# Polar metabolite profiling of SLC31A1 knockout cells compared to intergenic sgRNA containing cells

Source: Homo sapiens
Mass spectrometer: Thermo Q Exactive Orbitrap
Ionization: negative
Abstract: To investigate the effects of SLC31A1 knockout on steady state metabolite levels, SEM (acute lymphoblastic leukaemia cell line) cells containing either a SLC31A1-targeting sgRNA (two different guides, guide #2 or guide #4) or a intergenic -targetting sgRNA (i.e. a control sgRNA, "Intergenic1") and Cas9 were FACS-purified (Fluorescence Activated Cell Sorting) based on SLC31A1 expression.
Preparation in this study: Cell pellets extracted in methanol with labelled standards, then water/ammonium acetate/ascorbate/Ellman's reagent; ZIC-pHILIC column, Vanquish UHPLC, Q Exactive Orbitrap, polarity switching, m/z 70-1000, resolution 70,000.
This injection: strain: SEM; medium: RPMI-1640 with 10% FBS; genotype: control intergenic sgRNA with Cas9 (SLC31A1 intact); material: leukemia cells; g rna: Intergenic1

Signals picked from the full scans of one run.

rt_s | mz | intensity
893 | 116.928 | 1.7e6
911 | 172.958 | 5.5e6
913 | 94.981 | 7.8e6
934 | 94.981 | 8.2e6
934 | 238.892 | 2.5e6
939 | 406.903 | 1.9e6
940 | 94.981 | 7.7e6
948 | 410.960 | 4.9e6
961 | 94.981 | 8.4e6
1014 | 154.947 | 2.7e6
1018 | 172.958 | 5.6e6
1024 | 94.981 | 8.3e6
1033 | 94.981 | 8.0e6
1037 | 94.981 | 8.5e6
1059 | 94.981 | 8.5e6
1084 | 80.012 | 2.8e6
1085 | 162.960 | 7.9e7
1085 | 184.968 | 2.6e6
1085 | 96.988 | 1.6e6
1086 | 122.967 | 2.8e7
1086 | 140.978 | 4.2e6
1086 | 202.953 | 2.2e6
1086 | 559.815 | 1.7e6
1086 | 665.780 | 1.5e6
1088 | 228.932 | 6.8e7
1088 | 334.896 | 4.0e7
1088 | 400.868 | 3.9e7
1088 | 294.904 | 3.4e7
1088 | 188.939 | 2.7e7
1088 | 268.924 | 2.1e7
1088 | 440.860 | 1.6e7
1088 | 347.886 | 1.1e7
1088 | 612.799 | 7.4e6
1088 | 546.824 | 4.9e6
1088 | 824.729 | 4.3e6
1088 | 206.950 | 3.7e6
1088 | 145.984 | 2.4e6
1089 | 506.832 | 9.6e6
1089 | 100.985 | 9.0e6
1089 | 367.882 | 8.9e6
1089 | 166.957 | 8.4e6
1089 | 312.914 | 3.3e6
1089 | 718.764 | 3.1e6
1089 | 930.693 | 1.8e6
1095 | 94.980 | 4.9e6
1099 | 80.012 | 2.2e6
1101 | 94.980 | 5.1e6
1106 | 244.906 | 2.3e6
1107 | 204.913 | 2.9e6
1107 | 178.934 | 1.8e6
1111 | 138.942 | 2.0e6
1112 | 94.981 | 5.2e6
1115 | 94.981 | 4.9e6
1115 | 220.887 | 3.0e6
1116 | 160.949 | 1.8e6
1117 | 116.959 | 4.7e6
1117 | 95.986 | 2.3e6
1117 | 139.976 | 1.5e6
1118 | 236.861 | 1.8e6
1138 | 94.981 | 5.2e6
1153 | 94.981 | 5.1e6
1180 | 94.981 | 5.9e6
1189 | 94.981 | 5.7e6
